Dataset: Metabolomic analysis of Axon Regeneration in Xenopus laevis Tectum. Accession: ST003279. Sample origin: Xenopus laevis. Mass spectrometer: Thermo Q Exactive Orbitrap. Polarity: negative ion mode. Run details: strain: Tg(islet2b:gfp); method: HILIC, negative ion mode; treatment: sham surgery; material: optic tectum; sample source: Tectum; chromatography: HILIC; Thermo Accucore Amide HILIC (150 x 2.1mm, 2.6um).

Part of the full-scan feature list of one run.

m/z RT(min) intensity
190.0036 2.73 1.8e3
135.9700 2.77 1.4e4
332.9222 2.77 4.8e3
157.8622 2.77 3.6e3
302.0652 2.77 3.5e3
172.0832 2.77 3.5e3
380.9424 2.77 2.8e3
218.9924 2.77 2.3e3
185.0216 2.77 2.1e3
136.0273 2.77 1.8e3
87.7285 2.77 1.8e3
289.0681 2.77 1.7e3
125.8988 2.77 1.6e3
140.9118 2.77 1.3e3
280.9617 2.77 1.1e3
128.9586 2.78 3.5e4
180.9724 2.78 3.1e4
137.0082 2.78 3.0e4
181.0361 2.78 2.7e4
248.9605 2.78 1.9e4
180.8990 2.78 1.8e4
91.0042 2.78 1.5e4
218.1031 2.78 1.2e4
139.0010 2.78 1.1e4
316.9481 2.78 1.1e4
102.9556 2.78 8.4e3
264.9347 2.78 7.2e3
173.0844 2.78 7.1e3
196.9465 2.78 7.1e3
173.0042 2.78 7.1e3
91.0045 2.78 5.2e3
271.0064 2.78 5.1e3
325.1846 2.78 5.1e3
188.8970 2.78 4.7e3
203.0182 2.78 4.6e3
254.0802 2.78 4.3e3
156.0559 2.78 3.7e3
91.0256 2.78 3.6e3
91.0060 2.78 3.5e3
104.9527 2.78 3.5e3
117.0182 2.78 3.1e3
263.1152 2.78 2.7e3
382.1639 2.78 2.6e3
209.0614 2.78 2.5e3
114.0163 2.78 2.5e3
170.0232 2.78 2.4e3
91.0052 2.78 2.3e3
256.0772 2.78 2.2e3
174.8642 2.78 2.1e3
198.0264 2.78 2.1e3
296.9817 2.78 2.1e3
213.9822 2.78 2.0e3
190.0538 2.78 2.0e3
75.0075 2.78 1.8e3
98.9479 2.78 1.6e3
343.9764 2.78 1.6e3
187.8624 2.78 1.5e3
387.0785 2.78 1.3e3
130.9567 2.78 1.2e3
172.9406 2.78 1.1e3
194.9881 2.80 9.5e3
105.0182 2.80 8.1e3
258.9161 2.80 2.5e3
134.8648 2.82 4.5e4
205.8393 2.82 4.0e4
207.8364 2.82 3.9e4
187.8605 2.82 3.6e4
193.8151 2.82 3.2e4
148.0065 2.82 2.9e4
136.8621 2.82 2.8e4
128.9586 2.82 2.8e4
170.8701 2.82 2.1e4
189.8575 2.82 2.1e4
259.8164 2.82 2.0e4
68.9944 2.82 2.0e4
186.0014 2.82 1.5e4
135.9700 2.82 1.5e4
158.8459 2.82 1.4e4
136.8610 2.82 1.3e4
231.9315 2.82 1.2e4
209.8334 2.82 1.2e4
172.8672 2.82 1.1e4
146.9377 2.82 9.6e3
161.8416 2.82 8.0e3
182.8961 2.82 7.4e3
179.9021 2.82 6.5e3
155.8733 2.82 6.3e3
166.8324 2.82 6.3e3
138.8592 2.82 6.2e3
314.1126 2.82 6.0e3
211.0647 2.82 5.9e3
383.1575 2.82 5.8e3
206.7889 2.82 5.7e3
250.1117 2.82 5.0e3
258.9848 2.82 4.6e3
172.0837 2.82 4.3e3
215.8682 2.82 4.3e3
222.0801 2.82 4.2e3
159.8444 2.82 4.2e3
265.8511 2.82 4.1e3
